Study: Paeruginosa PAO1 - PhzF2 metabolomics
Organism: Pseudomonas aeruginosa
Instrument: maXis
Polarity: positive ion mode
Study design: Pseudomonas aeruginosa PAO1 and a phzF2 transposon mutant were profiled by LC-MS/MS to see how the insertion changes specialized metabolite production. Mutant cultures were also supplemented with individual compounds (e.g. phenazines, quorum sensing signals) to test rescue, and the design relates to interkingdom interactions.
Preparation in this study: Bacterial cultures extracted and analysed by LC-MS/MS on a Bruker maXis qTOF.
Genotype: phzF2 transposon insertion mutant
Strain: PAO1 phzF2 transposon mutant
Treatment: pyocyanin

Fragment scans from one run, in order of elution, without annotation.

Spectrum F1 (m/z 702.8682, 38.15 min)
STRONG (50-100%): 226.9506
MEDIUM (10-50%): 362.9261 294.9401
WEAK (0-10%): 531.2805 430.9154 410.3038 409.2900 364.9351 363.9315 316.1243 315.1033 242.9286 227.9556 158.9640

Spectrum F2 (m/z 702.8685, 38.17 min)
STRONG (50-100%): 226.9506
MEDIUM (10-50%): 362.9243 294.9384 158.9633
WEAK (0-10%): 556.3540 555.3368 498.8940 430.9139 410.2943 409.2915 316.1098 315.1051 227.9567 178.1190

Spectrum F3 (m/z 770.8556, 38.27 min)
STRONG (50-100%): 226.9518
MEDIUM (10-50%): 430.9155 362.9253 294.9393 158.9629
WEAK (0-10%): 537.9091 498.8988 432.9193 431.9147 363.9351 299.8784 227.9542 195.0941 194.9997

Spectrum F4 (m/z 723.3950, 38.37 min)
STRONG (50-100%): 723.3922 525.2291
MEDIUM (10-50%): 554.2703 553.2625 543.2437 527.2330 526.2361 226.9520
WEAK (0-10%): 343.2192 336.9269 270.9778 251.0473 233.0740 158.9661

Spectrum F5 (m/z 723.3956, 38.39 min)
STRONG (50-100%): 723.3893 525.2271
MEDIUM (10-50%): 526.2325 158.9674
WEAK (0-10%): 554.2606 553.2616 543.2393 527.2209 498.9044 407.1419 251.0485 188.1091 132.9872 127.0786

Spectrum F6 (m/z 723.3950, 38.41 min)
STRONG (50-100%): 723.3911 525.2294
MEDIUM (10-50%): 526.2270 226.9528 158.9578
WEAK (0-10%): 554.3444 402.9470 362.9335 338.1170 320.8741 279.1289 243.9373 215.0998 150.9753

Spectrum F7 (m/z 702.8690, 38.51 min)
STRONG (50-100%): 226.9510
MEDIUM (10-50%): 362.9237 294.9386 158.9626
WEAK (0-10%): 503.2451 498.8984 430.9102 409.2887 363.9332 228.9558 227.9512 226.8885 187.9369 159.9666

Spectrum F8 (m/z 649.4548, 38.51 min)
STRONG (50-100%): 649.4474
MEDIUM (10-50%): 226.9496 174.9384
WEAK (0-10%): 647.3877 425.2121 310.8997 294.9387 264.8926 261.1111 242.9252 238.9226 158.9571

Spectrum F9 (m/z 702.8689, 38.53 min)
STRONG (50-100%): 226.9518
MEDIUM (10-50%): 362.9282 294.9395 158.9635
WEAK (0-10%): 635.3651 482.3009 455.2543 430.9187 409.2886 364.8981 287.1961 229.9634 227.9537 167.0348

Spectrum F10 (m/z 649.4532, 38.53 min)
STRONG (50-100%): 649.4491
MEDIUM (10-50%): 226.9512
WEAK (0-10%): 647.4561 446.9053 367.1578 345.2071 309.2792 297.2777 264.2677 259.1650 242.9258 227.9446 177.1124 138.9995

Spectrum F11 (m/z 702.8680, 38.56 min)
STRONG (50-100%): 226.9516
MEDIUM (10-50%): 430.9154 362.9278 294.9383 158.9634
WEAK (0-10%): 531.3400 498.8994 425.8723 363.9286 295.9458 227.9539

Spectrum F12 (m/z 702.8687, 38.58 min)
STRONG (50-100%): 226.9514
MEDIUM (10-50%): 430.9154 362.9268 294.9401 158.9632
WEAK (0-10%): 699.3635 566.8885 431.9253 409.2810 364.8865 333.1956 288.2078 228.9572 227.9567

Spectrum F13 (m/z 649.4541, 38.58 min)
STRONG (50-100%): 649.4476
MEDIUM (10-50%): 226.9516
WEAK (0-10%): 647.4290 320.8588 306.8966 296.3082 294.9338 262.2567 244.9229 242.9227 158.9629 147.0988 139.0041 117.0369

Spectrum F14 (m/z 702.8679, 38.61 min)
STRONG (50-100%): 226.9515
MEDIUM (10-50%): 362.9285 294.9375 158.9642
WEAK (0-10%): 700.3563 699.3711 430.9106 320.0221

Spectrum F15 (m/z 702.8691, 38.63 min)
STRONG (50-100%): 226.9517
MEDIUM (10-50%): 430.9141 362.9259 294.9385 158.9640
WEAK (0-10%): 701.3585 700.3593 700.2960 699.3495 498.8966 363.9299 329.2362 228.9522 227.9530

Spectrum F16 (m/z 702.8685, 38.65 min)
STRONG (50-100%): 226.9509
MEDIUM (10-50%): 362.9264 294.9402 158.9636
WEAK (0-10%): 701.3652 700.3716 699.3620 435.1683 430.9118 409.7732 300.2092 295.9420 228.9521 227.9564

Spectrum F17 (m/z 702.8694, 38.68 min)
STRONG (50-100%): 226.9513
MEDIUM (10-50%): 699.3557 430.9132 362.9242 294.9370 158.9631
WEAK (0-10%): 701.3594 700.3560 511.9158 295.9449 241.0419 228.9539 227.9563 90.9778

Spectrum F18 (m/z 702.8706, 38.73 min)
STRONG (50-100%): 226.9515
MEDIUM (10-50%): 700.3627 699.3599 430.9123 362.9265 294.9402 158.9635
WEAK (0-10%): 701.3655 566.8741 498.8955 363.9283 333.1987 228.9558 227.9552

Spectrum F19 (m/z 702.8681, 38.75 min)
STRONG (50-100%): 226.9505
MEDIUM (10-50%): 430.9180 362.9241 294.9368 158.9651
WEAK (0-10%): 701.3550 700.3589 699.3591 566.8827 551.8599 363.9227 244.8755 228.9579 227.9526

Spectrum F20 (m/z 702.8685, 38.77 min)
STRONG (50-100%): 226.9511
MEDIUM (10-50%): 430.9181 362.9268 294.9392 158.9630
WEAK (0-10%): 701.3658 700.3606 699.3606 511.3903 500.9103 363.9341 284.9997 228.9512 227.9548

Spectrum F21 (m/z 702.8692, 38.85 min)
STRONG (50-100%): 226.9515
MEDIUM (10-50%): 362.9269 294.9383 158.9635
WEAK (0-10%): 566.2769 565.1559 503.0840 430.9154 363.9323 299.0669 228.9606 227.9580 177.1125 104.9948

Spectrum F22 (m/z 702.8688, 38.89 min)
STRONG (50-100%): 226.9520
MEDIUM (10-50%): 362.9292 294.9406 158.9637
WEAK (0-10%): 565.5493 498.8950 430.9139 364.9368 363.9289 333.2137 319.2270 313.9731 228.9555 227.9554

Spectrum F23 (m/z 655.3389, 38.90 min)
STRONG (50-100%): 655.3376
WEAK (0-10%): 653.3480 653.0832 652.5780 651.5726 558.9438 387.3167 362.9379 315.1913 264.9280 226.9512 192.0738 158.9698 135.0036

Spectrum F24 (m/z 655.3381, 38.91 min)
STRONG (50-100%): 655.3353
MEDIUM (10-50%): 226.9489
WEAK (0-10%): 653.4199 400.9103 378.3211 370.3134 353.2914 336.9303 315.1889 270.9825 227.9583 158.9611 135.0058 115.0858

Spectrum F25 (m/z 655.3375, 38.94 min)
STRONG (50-100%): 655.3316
MEDIUM (10-50%): 147.0479
WEAK (0-10%): 652.5443 469.2237 427.9211 386.9588 359.3011 336.9252 333.2872 244.9909 226.9502 135.0024 129.9848 115.0842

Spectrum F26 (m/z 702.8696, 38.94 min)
STRONG (50-100%): 226.9512
MEDIUM (10-50%): 362.9255 294.9412 158.9632
WEAK (0-10%): 566.8987 430.9114 378.9083 359.1843 228.9542 227.9548 215.1508 191.0683 160.0521 150.0944

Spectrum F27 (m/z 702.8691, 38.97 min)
STRONG (50-100%): 226.9509
MEDIUM (10-50%): 362.9251 294.9384 158.9627
WEAK (0-10%): 430.9154 363.9352 295.0935 233.1124 228.9546 227.9556 226.9962 186.1230 136.0053 90.9783

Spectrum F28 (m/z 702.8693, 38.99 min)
STRONG (50-100%): 226.9514
MEDIUM (10-50%): 362.9267 294.9392 158.9644
WEAK (0-10%): 498.9182 430.9153 227.9527 176.9802 163.0856 137.0606 113.1315 90.9758

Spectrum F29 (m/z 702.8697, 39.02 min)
STRONG (50-100%): 226.9514
MEDIUM (10-50%): 430.9158 362.9260 294.9373 158.9634
WEAK (0-10%): 498.9074 431.9380 363.9337 355.0744 337.2077 227.9540 197.0713 153.0545 151.8612

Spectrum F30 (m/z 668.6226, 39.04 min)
STRONG (50-100%): 668.6177
MEDIUM (10-50%): 362.9320 311.2936 283.2621 226.9531
WEAK (0-10%): 665.5788 644.5938 431.9280 430.9124 311.3466 284.2635 210.1174 204.0911 158.9641

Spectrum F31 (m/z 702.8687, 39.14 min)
STRONG (50-100%): 226.9510
MEDIUM (10-50%): 430.9092 362.9267 294.9359 158.9621
WEAK (0-10%): 699.3062 659.2914 563.3117 498.9059 447.2866 364.2440 295.9420 228.9543 209.0780

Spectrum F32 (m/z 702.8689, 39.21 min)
STRONG (50-100%): 226.9519
MEDIUM (10-50%): 362.9273 294.9395
WEAK (0-10%): 498.8978 430.9171 379.1824 363.9269 344.9823 295.9449 292.2360 259.1622 227.9578 158.9631 137.0710

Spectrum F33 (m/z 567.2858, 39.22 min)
STRONG (50-100%): 567.2839 226.9515
MEDIUM (10-50%): 158.9641
WEAK (0-10%): 565.3713 430.9207 366.9032 298.3420 294.9443 228.9488 227.9571 226.9943 176.9751 159.9665 90.9735

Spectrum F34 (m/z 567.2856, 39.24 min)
STRONG (50-100%): 567.2795 226.9503
MEDIUM (10-50%): 158.9636
WEAK (0-10%): 565.3581 565.2913 435.2278 294.9362 228.9556 227.9504 193.0686 181.0900 148.0549 146.0775 90.9773

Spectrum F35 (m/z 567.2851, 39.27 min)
STRONG (50-100%): 567.2805
MEDIUM (10-50%): 226.9509 158.9629
WEAK (0-10%): 565.3667 362.9221 318.9622 299.1309 294.9399 227.9547 227.8297 226.8302 147.0405 139.0740 90.9767

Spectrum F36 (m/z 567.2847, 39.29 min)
STRONG (50-100%): 567.2795 226.9510
MEDIUM (10-50%): 158.9635
WEAK (0-10%): 565.6495 565.4001 565.3024 565.2722 564.6458 362.9229 294.9441 233.1157 228.9535 227.9580 159.9642

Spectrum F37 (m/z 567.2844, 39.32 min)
STRONG (50-100%): 567.2804 226.9522 158.9639
WEAK (0-10%): 565.3651 467.3100 362.9276 339.1052 294.9418 293.1813 228.9540 227.9544 159.9655 95.0874 90.9739

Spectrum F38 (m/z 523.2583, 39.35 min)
STRONG (50-100%): 523.2532
WEAK (0-10%): 521.3448 521.2205 481.3123 480.1666 453.2406 415.3296 386.2549 336.1412 317.2029 269.1838 255.2261 177.0864

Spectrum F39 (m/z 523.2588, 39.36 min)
STRONG (50-100%): 523.2557
WEAK (0-10%): 521.3477 521.2015 520.5837 483.3522 386.2782 373.2397 333.2019 227.9619 226.9539 193.1130 177.0933 133.0877

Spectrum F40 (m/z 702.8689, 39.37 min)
STRONG (50-100%): 226.9509
MEDIUM (10-50%): 430.9132 362.9259 294.9386 158.9652
WEAK (0-10%): 700.5370 299.0745 228.9644 227.9571 133.0831 67.0136

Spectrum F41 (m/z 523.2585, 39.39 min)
STRONG (50-100%): 523.2559
WEAK (0-10%): 521.4260 521.3466 521.2138 521.0229 307.1675 261.1505 233.1103 177.1126 177.0884 158.9628 135.0059 129.9868 105.0336

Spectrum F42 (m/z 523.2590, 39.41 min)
STRONG (50-100%): 523.2541
WEAK (0-10%): 521.3373 521.2226 520.4131 508.3364 409.1448 389.2426 385.2537 298.9490 261.1368 178.0951 177.0865 155.0655 149.0438

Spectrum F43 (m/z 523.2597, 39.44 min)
STRONG (50-100%): 523.2537
WEAK (0-10%): 521.3391 521.2562 521.2119 477.3592 341.3114 338.2765 298.3537 226.9525 177.0889 171.1294 158.9643

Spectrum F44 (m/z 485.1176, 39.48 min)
STRONG (50-100%): 485.1133
WEAK (0-10%): 483.2932 482.2603 302.0625 301.0623 299.0643 285.0116 282.0533 281.0474 227.0417 226.0605 225.0556 224.0630 223.0626

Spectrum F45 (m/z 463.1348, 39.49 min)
STRONG (50-100%): 299.0617 225.0428 223.0637
MEDIUM (10-50%): 393.2117 355.0679 301.0616 300.0645 285.0121 282.0548 281.0516 226.0437 224.0676 207.0333
WEAK (0-10%): 167.0511

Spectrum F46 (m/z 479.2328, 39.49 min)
STRONG (50-100%): 479.2302 299.0607 223.0636
MEDIUM (10-50%): 355.0702 301.0612 300.0616 285.0101 281.0514 225.0426 224.0612 207.0320
WEAK (0-10%): 297.0858 227.0376 226.0423

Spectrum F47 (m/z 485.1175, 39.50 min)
STRONG (50-100%): 485.1154
WEAK (0-10%): 483.2648 482.2686 482.2246 357.0698 301.0591 300.0588 299.0631 287.0048 282.0579 226.0437 225.0609 224.0632 223.0665

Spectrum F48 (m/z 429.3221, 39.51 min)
STRONG (50-100%): 429.3199
MEDIUM (10-50%): 158.9642
WEAK (0-10%): 427.3387 427.3042 347.9059 311.2939 227.9534 226.9532 147.0459 90.9777

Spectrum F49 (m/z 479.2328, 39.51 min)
STRONG (50-100%): 479.2298 223.0641
MEDIUM (10-50%): 300.0614 299.0638 281.0511 225.0438 224.0623
WEAK (0-10%): 355.0688 301.0619 285.0117 282.0497 226.0464 207.0354 149.0450

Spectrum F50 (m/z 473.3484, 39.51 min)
STRONG (50-100%): 473.3454
WEAK (0-10%): 471.3358 471.3058 464.9150 317.1657 289.1609 272.1901 239.1478 222.9084 158.9628 135.0021 130.9855 129.9845 103.0217

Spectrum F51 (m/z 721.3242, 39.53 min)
STRONG (50-100%): 721.3199
WEAK (0-10%): 599.2802 400.1813 399.2865 399.1746 397.2350 381.2031 377.1954 345.1273 265.9622 226.9495 178.0942 177.0904 120.9670

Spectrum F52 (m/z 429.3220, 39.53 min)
STRONG (50-100%): 429.3181
MEDIUM (10-50%): 158.9633
WEAK (0-10%): 427.3384 427.2987 337.1264 311.2915 226.9523 215.1012 159.9691 90.9774

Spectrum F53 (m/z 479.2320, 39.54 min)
STRONG (50-100%): 479.2277
MEDIUM (10-50%): 300.0613 299.0624 225.0416 223.0619 207.0337
WEAK (0-10%): 355.0670 301.0595 285.0100 282.0559 281.0519 226.0428 224.0648 149.0480

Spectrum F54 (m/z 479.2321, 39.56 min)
STRONG (50-100%): 479.2278
MEDIUM (10-50%): 299.0594 225.0432 223.0626
WEAK (0-10%): 477.3159 476.3368 355.0721 300.0629 285.0130 226.0419 224.0667 207.0645 207.0313 167.0590

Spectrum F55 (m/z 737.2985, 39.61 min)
STRONG (50-100%): 737.2938
MEDIUM (10-50%): 634.8594 430.9180 362.9238 226.9507 158.9629
WEAK (0-10%): 735.3527 498.8811 484.2888 425.3009 294.9376 265.9635 211.2025 134.9985

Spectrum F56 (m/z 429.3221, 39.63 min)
STRONG (50-100%): 429.3186
MEDIUM (10-50%): 158.9636
WEAK (0-10%): 427.3170 427.2708 400.3442 364.2442 311.2993 310.2794 287.1449 227.9665 226.9497 118.0845 101.0410 90.9764

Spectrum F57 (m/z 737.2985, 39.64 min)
STRONG (50-100%): 737.2937
MEDIUM (10-50%): 430.9162 362.9200 226.9507
WEAK (0-10%): 566.8843 498.8994 423.2203 328.0105 301.2017 291.2059 265.9638 227.9560 177.0961 158.9616

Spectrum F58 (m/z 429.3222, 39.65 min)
STRONG (50-100%): 429.3185
MEDIUM (10-50%): 158.9646
WEAK (0-10%): 427.2997 405.7617 363.1828 318.1325 311.2907 226.9523 184.9695 184.8802 159.9733 103.0195 90.9766

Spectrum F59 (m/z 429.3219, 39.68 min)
STRONG (50-100%): 429.3196
MEDIUM (10-50%): 158.9646
WEAK (0-10%): 427.2892 427.1160 341.1697 317.1546 227.9598 226.9473 171.0002 169.1228 159.9661 141.1196 109.0980 90.9761

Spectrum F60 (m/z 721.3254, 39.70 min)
STRONG (50-100%): 721.3200
WEAK (0-10%): 599.2803 533.3531 430.9154 399.1839 362.9277 345.1275 270.9847 242.9280 226.9489 178.0952 177.0905 135.0048 106.9494

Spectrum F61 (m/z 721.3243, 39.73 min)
STRONG (50-100%): 721.3193
MEDIUM (10-50%): 242.9268 226.9511
WEAK (0-10%): 719.5751 393.3005 378.9018 369.1497 362.9315 345.1346 309.9863 309.1292 227.9553 226.7575 158.9689

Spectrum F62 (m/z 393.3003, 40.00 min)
STRONG (50-100%): 169.0547 150.0264 149.0221 123.0818

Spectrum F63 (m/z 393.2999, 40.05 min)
STRONG (50-100%): 393.3014 391.1954 223.0959 149.0288

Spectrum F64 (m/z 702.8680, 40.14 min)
STRONG (50-100%): 226.9514
MEDIUM (10-50%): 362.9270 294.9376 158.9628
WEAK (0-10%): 659.2731 431.9136 430.9130 320.8626 295.9510 228.9629 227.9553 225.9825 177.0119 149.0442

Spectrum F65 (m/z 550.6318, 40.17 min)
STRONG (50-100%): 550.6296
WEAK (0-10%): 548.6235 547.3598 535.1423 485.1064 482.2610 481.2617 313.1734 299.3456 264.9202 226.9493 217.0926 209.0469

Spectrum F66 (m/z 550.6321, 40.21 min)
STRONG (50-100%): 550.6277
WEAK (0-10%): 481.2624 462.3406 341.0114 305.1383 296.1657 271.2421 270.2376 227.2032 209.0511 193.0516 173.0734 134.9963 116.9938

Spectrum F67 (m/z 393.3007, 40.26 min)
STRONG (50-100%): 391.1915 257.1099 192.1718 149.0222

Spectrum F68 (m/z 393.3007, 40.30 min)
STRONG (50-100%): 391.1999 368.0824 329.2496 155.0700 149.0252 137.0575
MEDIUM (10-50%): 281.1673

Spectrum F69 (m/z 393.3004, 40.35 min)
STRONG (50-100%): 393.3003
MEDIUM (10-50%): 281.1772 270.2443 222.1071 170.1872 149.0208

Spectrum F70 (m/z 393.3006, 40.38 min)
STRONG (50-100%): 391.1955 380.3140 297.1635 286.2085 200.0657

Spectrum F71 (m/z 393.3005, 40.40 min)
STRONG (50-100%): 391.2272 333.2085 281.1673 252.0513

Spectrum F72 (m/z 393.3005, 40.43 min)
STRONG (50-100%): 393.3023
MEDIUM (10-50%): 391.1956 352.3133 251.0516 227.1220 221.0706 149.0170

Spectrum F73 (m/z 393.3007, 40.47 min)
STRONG (50-100%): 149.0247
MEDIUM (10-50%): 391.1887 363.1856 349.1812 329.2391 277.2145 184.0722 181.0444 135.0019

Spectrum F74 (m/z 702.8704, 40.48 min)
STRONG (50-100%): 226.9512
MEDIUM (10-50%): 362.9293 294.9372 158.9616
WEAK (0-10%): 660.3182 600.8696 498.8971 430.9138 301.2254 259.1224 228.9543 227.9561 223.0558

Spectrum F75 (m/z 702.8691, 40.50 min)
STRONG (50-100%): 226.9506
MEDIUM (10-50%): 362.9258 294.9397 158.9638
WEAK (0-10%): 507.4255 498.9063 430.9152 299.0605 282.0822 227.9552 183.0806

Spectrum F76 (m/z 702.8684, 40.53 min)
STRONG (50-100%): 226.9501
MEDIUM (10-50%): 430.9118 362.9230 294.9354 158.9633
WEAK (0-10%): 498.9019 437.1915 429.3153 372.1793 363.9295 341.1350 311.3008 233.1128 227.9553

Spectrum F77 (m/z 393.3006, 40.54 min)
STRONG (50-100%): 294.2010 273.1954 158.9662 149.0235

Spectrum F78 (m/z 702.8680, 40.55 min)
STRONG (50-100%): 226.9498
MEDIUM (10-50%): 430.9150 362.9249 294.9347 158.9620
WEAK (0-10%): 497.2167 441.2195 363.9372 319.2304 313.2933 265.1476 228.9519 227.9542 225.0040

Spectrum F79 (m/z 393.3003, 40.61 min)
STRONG (50-100%): 393.2969 391.1960 366.3907 363.1626 335.1825 319.3206 263.1956 251.0623 150.0283
MEDIUM (10-50%): 149.0228

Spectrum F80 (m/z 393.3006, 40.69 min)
STRONG (50-100%): 393.2983 281.1628 149.0213 120.9931

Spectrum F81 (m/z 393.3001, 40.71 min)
STRONG (50-100%): 393.3003 391.2018 323.1339 158.9619 149.0241
MEDIUM (10-50%): 281.1649 275.1226 172.1168 167.0315

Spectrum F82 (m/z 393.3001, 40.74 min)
STRONG (50-100%): 391.1915 336.1999 281.1663 203.1435 178.9852 149.0245

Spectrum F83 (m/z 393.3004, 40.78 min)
STRONG (50-100%): 393.2953 391.1967
MEDIUM (10-50%): 281.1699

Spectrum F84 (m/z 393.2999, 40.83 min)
STRONG (50-100%): 393.2973 391.1983
MEDIUM (10-50%): 390.2088 379.0405 333.1554 327.2258 281.1769 256.0659 238.1522 215.0549 192.0703 176.0632 151.0731 149.0259

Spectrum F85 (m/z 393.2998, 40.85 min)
STRONG (50-100%): 391.3420 251.0419 193.0864 171.0787 149.0239
MEDIUM (10-50%): 281.1666 184.1111 181.0215 145.0468

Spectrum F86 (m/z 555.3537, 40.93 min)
STRONG (50-100%): 555.3500 357.1861 211.1298
MEDIUM (10-50%): 410.2964 409.2915 385.2199 358.1931 239.1646
WEAK (0-10%): 386.2162 240.1644 226.9559 187.0587 170.0480 169.0528

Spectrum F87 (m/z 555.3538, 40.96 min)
STRONG (50-100%): 555.3477
MEDIUM (10-50%): 410.2950 409.2934 357.1900 211.1296 169.0457
WEAK (0-10%): 552.6324 385.2178 358.1935 240.1602 239.1612 212.1355 187.0807 147.0626

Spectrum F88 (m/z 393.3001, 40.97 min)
STRONG (50-100%): 393.2991 391.2016 250.2388 175.0045 150.0315 149.0254

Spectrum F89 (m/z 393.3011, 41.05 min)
STRONG (50-100%): 393.2975 391.1962 355.2381 325.2686 307.1765 282.1893 261.1362 251.0454 184.1742 158.9663 149.0259 144.1152 121.0295

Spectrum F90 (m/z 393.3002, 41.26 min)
STRONG (50-100%): 393.2972 149.0208
MEDIUM (10-50%): 391.1933 281.1813 251.0438 217.1118 163.0669 150.0258

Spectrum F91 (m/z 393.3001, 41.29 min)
STRONG (50-100%): 393.2954 251.0469 233.0543
MEDIUM (10-50%): 391.2409 391.1662 331.1682 234.0479 154.0762 149.0215 121.0258
